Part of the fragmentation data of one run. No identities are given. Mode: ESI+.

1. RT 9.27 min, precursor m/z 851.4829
461.1791   1000, 462.1819   388, 413.2613   118, 463.1783   92, 461.3176   87, 414.2664   80, 184.0730   76, 393.2912   74, 463.3588   64, 310.9291   62, 378.8950   62, 336.9231   61, 495.2840   60, 665.8345   58, 511.9290   54, 512.9832   53, 319.1479   52, 377.2117   51

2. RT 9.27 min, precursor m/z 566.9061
226.9483   1000, 158.9615   310, 121.0983   140, 209.1283   135, 294.9312   134, 197.1346   111, 147.1103   98, 186.1375   98, 119.0866   95, 313.2662   93, 133.0985   92, 198.1474   92, 151.0981   87, 173.1286   87, 227.9579   87, 249.1618   87, 325.2555   87, 430.8969   87

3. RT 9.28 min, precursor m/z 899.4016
461.1788   1000, 226.9491   432, 462.1872   224, 430.8993   211, 489.2038   165, 460.2325   152, 486.2282   152, 212.1501   149, 390.3150   149, 424.1072   149, 451.3566   149, 488.8877   149, 692.8293   149, 707.4084   149, 896.5187   149, 158.9627   146, 420.8960   146, 404.9545   143

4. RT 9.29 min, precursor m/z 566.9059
226.9488   1000, 158.9608   396, 228.9529   122, 119.0821   101, 454.2579   101, 202.9586   93, 95.0857   91, 245.1447   91, 232.8359   88, 294.8531   88, 170.1067   85, 175.1423   84, 227.9492   84, 285.2204   84, 109.0948   82, 164.9268   81, 185.1275   78, 279.0814   78

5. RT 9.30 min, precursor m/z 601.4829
545.3363   1000, 369.2439   628, 226.9486   474, 342.2920   357, 158.9626   353, 287.0572   329, 267.1235   309, 362.9384   309, 289.2701   304, 174.9452   271, 517.3608   271, 236.1455   256, 307.1707   256, 599.3636   256, 155.0823   237, 337.1071   237, 175.1453   232, 262.9181   232

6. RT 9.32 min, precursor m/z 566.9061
226.9487   1000, 158.9608   331, 217.1574   213, 227.9509   175, 563.4554   147, 294.9395   140, 209.1297   129, 182.1092   118, 273.1594   115, 141.1169   106, 188.1473   106, 289.1864   106, 109.0993   104, 277.1971   104, 203.1464   102, 199.1138   100, 430.9110   100, 250.1660   98

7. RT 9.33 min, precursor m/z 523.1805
224.1370   1000, 209.1135   280, 225.1395   187, 113.0199   130, 288.0856   92, 256.1252   65, 226.1447   58, 168.0690   47, 151.1046   46, 195.0985   46, 258.0660   44, 167.0670   40, 210.1198   40, 242.1537   37, 179.1033   35, 142.9396   34, 508.9106   34, 226.9589   33

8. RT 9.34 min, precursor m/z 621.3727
349.1781   1000, 293.1500   841, 351.1913   598, 619.4092   369, 182.1176   360, 619.3761   346, 313.1730   322, 553.0083   318, 308.9434   308, 242.9230   280, 296.1678   280, 485.3846   280, 402.3460   262, 170.0738   257, 340.3542   257, 226.9511   252, 618.4206   248, 250.2452   243

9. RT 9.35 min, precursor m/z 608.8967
200.9511   1000, 226.9513   284, 172.1173   131, 242.9603   131, 294.9486   127, 243.1682   121, 322.2077   121, 129.9854   108, 280.8945   108, 336.9269   108, 144.9299   106, 327.3510   106, 240.1980   104, 107.0822   102, 257.2354   100, 265.9566   100, 277.1645   100, 158.9660   98

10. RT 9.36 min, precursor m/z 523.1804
224.1374   1000, 209.1122   653, 113.0186   263, 179.0967   166, 288.0843   162, 242.1487   160, 157.1048   116, 155.8501   109, 230.9039   109, 225.1383   105, 252.8730   105, 200.9513   103, 226.1341   103, 168.0745   100, 452.3117   94, 242.2817   93, 270.3192   91, 225.0921   89

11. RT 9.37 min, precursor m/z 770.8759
362.9276   1000, 226.9512   859, 294.9379   434, 158.9647   288, 430.9142   259, 357.1942   197, 485.1441   188, 295.9410   178, 336.9339   175, 364.9315   175, 369.2747   175, 497.3449   172, 410.8582   162, 393.4737   153, 548.0499   150, 492.2671   147, 640.8732   147, 632.3317   144

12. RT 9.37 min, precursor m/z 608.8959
200.9501   1000, 226.9476   320, 336.9285   182, 201.9518   120, 228.9484   98, 277.1847   97, 607.3922   94, 437.1858   93, 127.1070   83, 242.9327   81, 158.9612   78, 214.8969   76, 374.3056   74, 498.8106   71, 174.9542   70, 428.9646   66, 314.2697   64, 267.1252   61

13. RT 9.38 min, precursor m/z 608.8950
200.9512   1000, 404.9202   906, 336.9282   578, 145.1007   186, 472.9035   186, 171.1039   171, 337.9366   168, 190.1578   145, 576.8885   145, 268.9343   140, 428.3354   137, 608.9031   135, 589.4659   132, 226.9569   127, 351.2173   120, 543.2491   120, 201.9608   117, 437.2287   117

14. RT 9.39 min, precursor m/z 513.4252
511.2972   1000, 158.9642   976, 511.5641   928, 200.9560   868, 226.9586   723, 217.1147   675, 466.3200   675, 381.4484   639, 285.8473   615, 457.3299   615, 174.9363   603, 90.9772   578, 233.1601   578, 510.5538   578, 129.9910   566, 447.3407   566, 459.3026   554, 447.2228   542

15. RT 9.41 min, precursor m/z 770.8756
226.9511   1000, 362.9294   645, 430.9184   236, 294.9376   181, 767.5258   165, 393.3062   144, 393.2929   121, 489.2878   117, 227.9502   115, 495.2268   112, 490.2567   108, 289.1812   105, 184.0760   103, 498.9131   101, 168.0766   99, 480.2655   99, 197.9785   96, 363.9370   94

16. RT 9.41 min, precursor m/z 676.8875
336.9307   1000, 200.9500   681, 404.9214   464, 540.8947   309, 155.1159   264, 194.0914   251, 472.9095   237, 173.0827   224, 226.9529   214, 271.9781   203, 121.0995   200, 177.0881   197, 295.9486   197, 323.1492   197, 243.9487   193, 650.8486   193, 612.3552   190, 412.1794   180

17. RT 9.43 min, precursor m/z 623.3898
293.1521   1000, 353.2089   737, 216.9233   504, 331.2260   456, 349.1760   448, 327.1887   417, 362.9164   347, 121.1017   342, 200.9499   342, 534.1399   307, 243.1474   294, 229.1929   290, 201.1640   263, 103.0418   259, 239.1769   250, 169.0823   246, 311.2787   241, 245.0036   237

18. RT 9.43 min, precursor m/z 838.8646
769.4987   1000, 430.9178   854, 770.5045   552, 362.9256   492, 226.9529   444, 498.9015   406, 294.9377   403, 771.5099   314, 431.9190   282, 187.0338   270, 566.8889   238, 772.5200   235, 619.3983   197, 327.1830   194, 265.9647   168, 798.7557   168, 582.8981   165, 694.8524   162

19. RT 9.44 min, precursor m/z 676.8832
336.9278   1000, 200.9518   898, 158.9691   315, 404.9281   248, 362.9337   242, 674.6103   224, 226.9494   201, 337.9348   192, 582.8876   189, 268.9408   187, 609.0306   172, 202.1645   163, 107.9679   160, 239.2251   157, 244.9600   157, 414.2832   157, 673.4395   146, 373.2523   143

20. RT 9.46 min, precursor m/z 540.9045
200.9508   1000, 277.1838   238, 268.9458   229, 538.5745   209, 336.9183   189, 538.4020   189, 116.0498   182, 129.9872   179, 134.0121   179, 378.9083   179, 493.5632   179, 463.3608   169, 202.0558   159, 124.8950   156, 247.2409   149, 201.9596   146, 497.3256   146, 537.5957   146

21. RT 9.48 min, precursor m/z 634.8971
226.9491   1000, 158.9612   154, 362.9257   122, 264.2715   106, 566.8497   82, 150.1356   78, 250.2523   73, 114.0512   69, 547.7007   66, 431.1445   64, 588.5756   63, 317.2094   60, 146.9099   59, 477.4340   59, 363.9239   55, 159.9673   53, 423.3081   52, 598.3886   52

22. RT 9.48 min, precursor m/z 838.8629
430.9060   1000, 566.8898   655, 226.9488   525, 362.9242   507, 498.8940   405, 702.8728   364, 769.4827   280, 634.8815   214, 158.9674   168, 296.9461   134, 770.8606   132, 770.4880   130, 677.5114   127, 835.7141   123, 294.9323   120, 756.5720   120, 499.9185   118, 404.9102   116

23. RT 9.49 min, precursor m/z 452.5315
120.9100   1000, 386.1815   966, 225.0694   948, 189.0157   931, 237.9929   828, 289.1478   793, 371.1635   758, 374.3488   758, 256.2993   742, 219.1755   707, 406.3452   672, 229.2689   655, 413.2621   655, 243.1727   638, 433.8596   620, 343.1407   604, 372.1534   604, 173.0757   448

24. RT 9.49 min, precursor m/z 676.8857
200.9489   1000, 226.9470   517, 336.9193   508, 404.9157   319, 472.8919   194, 249.1648   192, 441.1361   189, 135.1127   169, 611.4578   169, 301.1517   161, 158.9638   150, 674.5515   142, 320.8673   136, 589.4353   136, 637.3914   133, 270.9756   131, 538.2681   131, 289.1714   128

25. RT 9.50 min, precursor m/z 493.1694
258.0700   1000, 450.3062   212, 360.8245   176, 439.2801   173, 242.1601   168, 259.0697   151, 252.8741   148, 203.9073   145, 262.8512   142, 463.3479   142, 193.0796   137, 226.9435   131, 260.0580   131, 270.8847   131, 276.0551   131, 158.9607   129, 254.2940   126, 163.9346   123

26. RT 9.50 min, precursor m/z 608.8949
200.9495   1000, 336.9311   322, 226.9450   311, 483.3776   182, 177.0898   174, 150.1217   171, 311.9268   171, 498.9024   168, 135.0416   160, 268.9262   154, 593.4166   154, 362.9219   151, 339.1467   142, 541.4058   142, 330.1108   140, 419.2865   140, 135.0046   134, 227.9429   134

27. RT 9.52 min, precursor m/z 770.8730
226.9488   1000, 362.9262   464, 430.9132   272, 158.9613   197, 294.9381   159, 608.7960   104, 566.8777   95, 566.9091   92, 251.2310   89, 293.1460   89, 159.9608   82, 309.1735   81, 543.0971   81, 200.9595   79, 243.0962   79, 491.2590   79, 173.1315   78, 174.9378   78

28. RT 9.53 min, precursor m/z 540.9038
200.9499   1000, 158.9598   283, 538.5943   212, 310.9210   207, 537.6316   204, 130.9905   160, 336.0091   155, 226.9521   152, 201.9525   149, 214.0742   149, 315.1406   147, 105.0712   144, 264.2630   144, 90.9804   141, 265.9572   136, 161.1359   133, 306.0112   133, 514.8936   122

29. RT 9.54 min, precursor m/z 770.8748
226.9494   1000, 362.9266   666, 430.9149   403, 294.9384   282, 243.9377   132, 158.9602   118, 498.9022   118, 165.1266   114, 150.1264   109, 343.9055   105, 183.1175   103, 378.8982   103, 213.1898   101, 325.1608   101, 431.9259   99, 768.4781   99, 574.8689   96, 226.9912   94

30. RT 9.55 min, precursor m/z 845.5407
226.9475   1000, 472.2915   379, 592.1465   373, 270.9958   360, 414.2520   360, 426.2589   342, 569.2947   342, 609.2524   335, 505.8606   329, 351.9350   323, 576.8318   323, 505.2476   317, 774.3043   317, 158.9656   310, 294.9486   310, 428.3159   310, 363.9345   304, 472.8928   304

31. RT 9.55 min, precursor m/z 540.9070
200.9495   1000, 538.7874   224, 226.9467   185, 229.0076   162, 203.0356   150, 132.9864   140, 145.0973   140, 129.9833   135, 174.9429   135, 264.2628   130, 378.9141   127, 539.3373   127, 243.1209   122, 250.2539   120, 538.5924   117, 380.1602   112, 537.6182   112, 297.0947   110

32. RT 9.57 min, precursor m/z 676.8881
200.9502   1000, 336.9276   861, 226.9507   304, 294.9415   203, 582.8669   194, 404.9489   175, 362.9301   170, 243.1588   160, 375.9549   141, 443.9356   139, 364.9348   132, 517.4811   129, 158.9599   127, 269.9393   124, 295.9371   124, 268.8516   120, 263.1260   117, 354.1460   117

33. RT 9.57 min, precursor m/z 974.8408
430.9172   1000, 566.8972   556, 362.9296   440, 226.9529   372, 498.8955   317, 332.2410   249, 634.8717   195, 758.8614   195, 841.1711   188, 723.3763   177, 474.3329   174, 603.5201   174, 654.4661   174, 774.8326   171, 304.9127   167, 328.8650   167, 467.3930   164, 567.8902   164

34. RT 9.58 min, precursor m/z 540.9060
200.9514   1000, 226.9496   199, 95.0901   126, 446.8842   116, 133.0602   106, 171.0979   106, 336.9298   106, 539.3665   104, 129.9901   102, 201.9557   100, 331.3528   98, 474.5627   98, 158.9599   94, 538.4194   92, 473.3019   90, 265.9645   88, 537.6306   88, 123.1156   84

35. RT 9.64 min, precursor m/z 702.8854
362.9242   1000, 430.9126   800, 226.9484   460, 431.9221   338, 294.9363   320, 566.8764   196, 498.9037   192, 364.9164   133, 363.2171   129, 700.5016   129, 367.9967   126, 499.8133   122, 634.8698   120, 660.8130   120, 662.3589   118, 242.9315   111, 301.1873   111, 197.9687   107

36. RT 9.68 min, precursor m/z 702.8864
226.9478   1000, 158.9618   557, 362.9219   231, 227.9491   216, 363.9246   132, 430.9118   108, 466.5500   92, 364.9389   85, 149.0204   80, 294.9365   76, 228.9501   68, 200.9479   62, 371.2429   62, 487.2759   62, 611.8694   62, 347.1291   61, 239.9551   60, 584.4866   59

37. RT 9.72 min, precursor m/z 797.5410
226.9456   1000, 795.4905   724, 251.8811   464, 490.3813   449, 751.4760   413, 441.3007   391, 184.0636   384, 718.8636   384, 664.4455   377, 336.9069   370, 362.9253   362, 330.7145   355, 524.8171   355, 352.9063   348, 265.9608   341, 340.1622   341, 394.2975   341, 582.4377   341

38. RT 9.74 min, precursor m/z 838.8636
362.9217   1000, 226.9471   940, 430.9115   780, 566.8936   460, 158.9622   290, 498.8997   288, 294.9333   238, 770.5536   223, 466.5316   203, 431.9231   195, 229.0045   172, 702.8528   167, 500.9485   162, 439.3252   145, 514.9020   145, 243.9344   140, 835.5869   137, 288.9321   135

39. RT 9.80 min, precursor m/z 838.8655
430.9131   1000, 226.9500   671, 362.9250   551, 771.5056   445, 498.9015   379, 566.8862   237, 772.4940   156, 158.9641   142, 294.9395   136, 773.4906   131, 419.2694   108, 364.9329   97, 498.9904   95, 702.8705   95, 150.1264   94, 431.3442   92, 311.3641   90, 499.1194   89

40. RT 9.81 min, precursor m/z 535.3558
142.9366   1000, 533.3807   657, 226.9506   603, 178.1770   379, 119.0829   351, 158.9630   351, 95.0801   329, 327.1590   324, 182.1035   288, 262.1639   283, 171.1103   278, 366.8903   278, 233.0489   274, 222.1269   265, 375.2863   260, 121.1052   246, 331.2393   246, 492.3088   246

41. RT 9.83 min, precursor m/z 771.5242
226.9481   1000, 362.9230   474, 294.9390   334, 430.9108   309, 200.9453   234, 498.9101   168, 158.9628   156, 227.9463   113, 46.9339   91, 364.9242   85, 111.0766   80, 226.9881   77, 447.9100   77, 632.5591   77, 225.0941   76, 497.9331   76, 336.9398   72, 413.3652   72

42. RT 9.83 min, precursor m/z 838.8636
430.9143   1000, 498.9005   601, 362.9250   502, 226.9499   419, 771.5065   280, 566.8851   219, 431.9100   174, 294.9373   163, 404.9211   150, 364.9260   97, 368.8754   97, 265.9543   95, 313.2036   94, 394.8904   94, 773.4988   94, 838.8585   91, 325.0351   88, 283.1964   86

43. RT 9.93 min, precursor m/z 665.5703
226.9484   1000, 242.9213   378, 430.9063   378, 663.7530   230, 158.9641   216, 241.0851   199, 294.9283   193, 412.0614   186, 495.3494   182, 362.9211   179, 383.1792   179, 662.4603   179, 663.4595   179, 595.4655   176, 266.9698   172, 479.3400   172, 486.8813   169, 612.6090   169

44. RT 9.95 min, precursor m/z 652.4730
584.4662   1000, 226.9500   571, 585.4680   254, 158.9586   211, 243.9475   95, 174.9353   93, 567.2521   92, 184.0674   89, 379.9249   84, 520.3468   84, 378.9131   83, 649.4347   81, 340.2149   78, 473.8441   78, 265.9586   77, 199.0996   75, 129.9838   72, 499.3705   72

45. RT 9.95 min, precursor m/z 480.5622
242.2784   1000, 195.0958   985, 450.2483   970, 193.0884   956, 291.1501   881, 208.9489   821, 225.0771   821, 256.3107   821, 327.2324   806, 211.0604   761, 442.3273   761, 162.9377   746, 441.3108   732, 477.2593   672, 258.2996   642, 274.1379   597, 270.3059   552, 218.9212   538

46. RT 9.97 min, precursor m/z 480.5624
91.0765   1000, 175.0881   1000, 150.1702   969, 367.2885   908, 227.0103   877, 203.0395   831, 228.1002   815, 409.4041   754, 158.9935   738, 396.4791   723, 410.4035   723, 253.1664   708, 426.2432   708, 123.0921   692, 278.1530   662, 441.4330   662, 413.3807   600, 437.2526   600

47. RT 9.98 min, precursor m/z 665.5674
227.0038   1000, 159.0012   893, 431.0118   679, 499.0451   489, 363.0054   458, 205.1180   435, 293.1979   427, 243.1488   420, 352.9958   420, 592.9492   420, 646.7484   420, 620.5505   397, 599.4373   389, 662.5999   389, 655.2803   382, 662.6788   382, 200.9982   374, 243.9987   374

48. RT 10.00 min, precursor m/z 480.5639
478.7673   1000, 205.0730   861, 163.0210   772, 327.3060   734, 294.3038   646, 231.0293   633, 195.1974   620, 159.0321   582, 477.5615   582, 381.3962   570, 278.2224   519, 338.3643   506, 227.0586   481, 478.2534   481, 442.5095   443, 431.8625   418, 201.0478   392, 409.4938   380

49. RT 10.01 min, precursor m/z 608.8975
337.0023   1000, 200.9974   588, 405.0085   327, 227.0046   277, 473.0080   262, 542.9109   162, 446.9937   152, 403.0359   150, 508.4333   150, 605.5417   150, 187.9002   147, 266.0259   147, 473.1190   142, 569.0363   142, 151.1639   140, 166.0855   140, 435.4146   140, 160.0039   135

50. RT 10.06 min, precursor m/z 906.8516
430.9173   1000, 498.9001   750, 362.9283   562, 773.5277   472, 774.5374   427, 706.6448   340, 566.8911   281, 158.9689   264, 294.9364   247, 431.9212   225, 226.9538   222, 702.8672   199, 634.8826   194, 306.1219   174, 470.3525   171, 635.8759   169, 561.3033   166, 90.9774   157

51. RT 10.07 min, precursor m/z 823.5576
823.5475   1000, 226.9512   575, 158.9620   239, 519.3017   210, 362.9258   190, 404.9196   188, 622.3891   183, 768.7781   145, 412.3947   143, 625.4078   139, 290.1610   136, 623.3875   136, 287.2056   130, 608.8541   130, 820.5543   128, 479.9790   125, 311.1356   123, 327.1983   123

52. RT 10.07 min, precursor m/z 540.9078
200.9529   1000, 336.9272   871, 226.9462   292, 265.9645   292, 538.5862   221, 243.9329   193, 197.9735   187, 276.1831   184, 538.6257   184, 270.0033   181, 230.2071   175, 525.3922   175, 537.5974   175, 308.8929   169, 223.1567   166, 446.7989   160, 362.9364   153, 471.2896   153

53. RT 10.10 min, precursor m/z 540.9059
200.9514   1000, 538.5923   205, 226.9460   161, 508.7684   137, 197.9728   126, 128.9582   120, 360.3274   120, 216.9239   118, 268.9615   118, 378.9213   115, 91.9802   113, 400.2939   113, 454.3295   113, 270.9810   111, 265.9592   107, 283.3389   107, 362.0711   107, 537.6169   107

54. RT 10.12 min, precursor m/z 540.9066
200.9509   1000, 201.9574   336, 226.9480   251, 95.0843   212, 143.0862   188, 441.3731   182, 148.9538   173, 268.0103   173, 158.9649   164, 250.2514   164, 135.0036   158, 161.1338   158, 311.2599   158, 537.5624   158, 470.3450   148, 502.2339   148, 310.9229   146, 132.9799   142

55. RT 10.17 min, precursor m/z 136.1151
121.0862   1000, 120.0794   763, 106.0644   445, 134.0938   364, 93.0680   111, 119.0723   104, 122.0859   103, 120.0464   92, 123.0899   76, 96.0793   74, 116.0550   69, 118.0584   65, 104.0508   62, 92.0494   60, 108.0841   52, 132.0825   48, 122.0565   47, 91.0554   46

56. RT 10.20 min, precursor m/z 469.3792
467.5341   1000, 466.5303   870, 129.9845   374, 367.1291   162, 189.0101   149, 200.9431   149, 412.3889   143, 467.0971   138, 203.0630   135, 237.0940   133, 270.3004   130, 242.2796   127, 317.0887   127, 158.9634   122, 197.9750   119, 149.0378   117, 359.3571   114, 428.2892   103

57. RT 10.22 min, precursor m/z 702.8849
226.9485   1000, 362.9242   271, 158.9640   178, 430.9169   146, 294.9386   58, 700.5486   44, 699.4619   43, 158.9958   42, 424.3220   42, 175.1458   42, 498.8999   40, 150.1282   39, 638.4749   39, 202.9535   39, 265.9578   39, 363.9226   37, 184.0723   37, 292.2403   37

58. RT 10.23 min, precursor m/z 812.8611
226.9481   1000, 150.1272   865, 430.9174   646, 472.8993   542, 608.8809   471, 173.0814   395, 540.8976   359, 151.1329   332, 362.9274   327, 496.9038   305, 609.8621   296, 651.8962   287, 135.0995   265, 165.0449   260, 365.2839   260, 810.6176   260, 191.1045   251, 311.9337   251

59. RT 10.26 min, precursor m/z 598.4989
226.9510   1000, 179.1012   510, 158.9623   420, 294.9378   367, 362.9291   363, 267.1290   302, 216.9181   290, 596.3884   286, 200.9506   282, 430.9009   269, 215.1484   265, 325.1162   249, 151.1264   237, 479.9034   237, 123.1139   224, 559.6101   208, 568.3765   204, 106.9508   200

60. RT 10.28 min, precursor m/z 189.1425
134.0947   1000, 149.1169   439, 144.0833   192, 174.1149   186, 160.1075   168, 115.0511   162, 146.0946   162, 157.0849   156, 135.1046   145, 173.1049   145, 189.1405   142, 151.1262   139, 174.1254   139, 159.0880   121, 175.1149   121, 108.9065   103, 148.1101   103, 172.1098   65

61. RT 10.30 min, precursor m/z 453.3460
187.0346   1000, 453.3409   151, 387.1703   125, 188.0410   112, 189.1412   104, 216.9115   102, 315.1555   102, 163.0724   93, 275.1206   91, 451.2596   91, 173.0559   89, 205.0489   89, 273.1830   89, 413.2735   87, 158.9610   84, 189.0334   80, 316.1384   78, 407.1908   78

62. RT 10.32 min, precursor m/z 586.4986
226.9503   1000, 158.9596   767, 243.9375   750, 583.2540   696, 550.4631   589, 180.0600   571, 203.1829   562, 389.2392   553, 200.9677   544, 173.1259   527, 316.8772   518, 200.9467   509, 203.0354   500, 135.1153   491, 249.1561   491, 568.5394   491, 107.9650   482, 107.0962   473

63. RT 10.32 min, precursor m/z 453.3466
187.0338   1000, 188.0393   161, 195.0977   116, 189.0384   107, 236.1367   100, 189.0190   99, 326.2667   92, 389.4199   83, 205.0453   76, 281.1703   76, 158.9579   75, 237.0366   72, 267.1303   72, 385.3019   72, 123.1130   68, 273.1786   67, 412.3180   65, 453.3512   65

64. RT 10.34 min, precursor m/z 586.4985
226.9509   1000, 200.9459   941, 554.8599   620, 362.9214   482, 107.9642   475, 111.1162   467, 158.9585   467, 133.1008   453, 200.1612   453, 317.2026   431, 244.9206   416, 242.9247   409, 243.9515   401, 427.3267   394, 95.0507   387, 499.4607   372, 199.1432   343, 272.2053   343

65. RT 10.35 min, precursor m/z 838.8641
430.9117   1000, 226.9496   664, 362.9232   652, 498.9025   350, 431.9151   158, 704.5999   127, 294.9331   120, 636.4476   111, 567.9112   108, 125.0035   106, 634.8731   105, 506.2935   100, 508.9210   96, 566.9013   96, 202.0550   93, 599.4948   93, 409.2956   91, 770.8502   90

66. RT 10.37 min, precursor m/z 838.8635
430.9125   1000, 226.9485   556, 362.9254   341, 498.8982   158, 566.8900   128, 634.8628   119, 158.9626   106, 432.9298   104, 431.9191   96, 771.4884   94, 432.9735   91, 380.3377   84, 494.5708   84, 175.0241   83, 228.9498   81, 294.9368   81, 336.9280   78, 159.9679   77

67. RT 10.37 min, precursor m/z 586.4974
226.9480   1000, 243.9390   673, 299.3072   414, 121.0984   401, 164.1430   395, 225.0996   395, 123.1172   389, 107.9628   383, 221.9159   364, 570.5049   364, 332.2211   358, 583.4615   358, 235.1373   339, 569.3361   339, 119.0941   333, 165.1236   333, 273.0565   333, 135.0041   327

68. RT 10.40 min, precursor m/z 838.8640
430.9106   1000, 226.9494   787, 362.9194   467, 498.8965   357, 566.8780   349, 294.9308   236, 363.9236   198, 158.9630   196, 635.8768   180, 634.8755   174, 431.9107   153, 142.0651   124, 314.2678   120, 836.5734   120, 364.9292   116, 173.0749   112, 227.9457   109, 494.5600   107

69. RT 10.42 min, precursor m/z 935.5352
799.5248   1000, 800.5386   413, 226.9467   345, 932.5262   196, 801.5409   186, 362.9145   150, 931.5134   146, 524.8403   128, 820.6251   124, 503.3977   120, 624.9092   106, 184.9709   104, 291.1399   104, 537.9057   104, 601.3057   104, 796.4900   104, 798.6190   104, 462.8554   100

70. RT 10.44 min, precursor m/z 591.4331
588.5438   1000, 589.3913   638, 226.9544   543, 588.5504   438, 158.9730   400, 486.3329   352, 589.5632   352, 499.3521   338, 430.9091   305, 258.0779   286, 122.0994   276, 227.1381   276, 250.8839   276, 589.4769   267, 351.3005   262, 283.1630   257, 292.2230   243, 466.2693   243

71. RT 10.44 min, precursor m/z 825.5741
158.9588   1000, 226.9490   940, 362.9276   830, 430.9163   730, 488.8628   600, 157.1016   570, 327.0007   560, 420.8788   560, 469.3384   560, 265.9565   550, 336.9069   540, 578.3000   540, 394.8865   520, 401.9456   510, 484.1955   510, 488.6727   510, 556.8937   510, 216.9138   500

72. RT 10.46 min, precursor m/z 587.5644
226.9489   1000, 336.9201   672, 200.9515   636, 373.9485   615, 449.3875   545, 158.9601   524, 307.1665   454, 201.1301   427, 230.2003   413, 313.2692   413, 300.1748   405, 199.1311   391, 314.2140   371, 338.9360   371, 517.4061   371, 141.1295   364, 319.1937   364, 224.9374   350

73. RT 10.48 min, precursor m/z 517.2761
158.9619   1000, 450.4016   396, 488.2256   392, 226.9506   354, 488.3399   263, 515.4014   263, 449.3944   258, 213.1342   237, 381.3219   229, 107.9705   225, 128.9500   225, 321.9427   221, 289.1387   217, 515.2600   217, 473.1979   213, 487.2685   213, 348.2785   208, 178.9930   204

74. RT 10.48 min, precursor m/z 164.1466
134.0960   1000, 135.1047   788, 164.1442   394, 149.1190   386, 148.1160   298, 120.0801   168, 122.1030   159, 136.1071   159, 146.0787   130, 147.0962   113, 135.1402   107, 121.0892   101, 119.0784   92, 130.0688   90, 137.1255   90

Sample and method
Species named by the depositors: Scleractinia
MS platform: maXis
Preparation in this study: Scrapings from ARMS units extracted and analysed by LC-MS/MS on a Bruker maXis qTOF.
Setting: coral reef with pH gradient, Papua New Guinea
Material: ARMS unit scrapings
Method: maXis qTOF LC-MS
Project: Papua New Guinea pH gradient ARMS
Keywords: marine, coral, ARMS
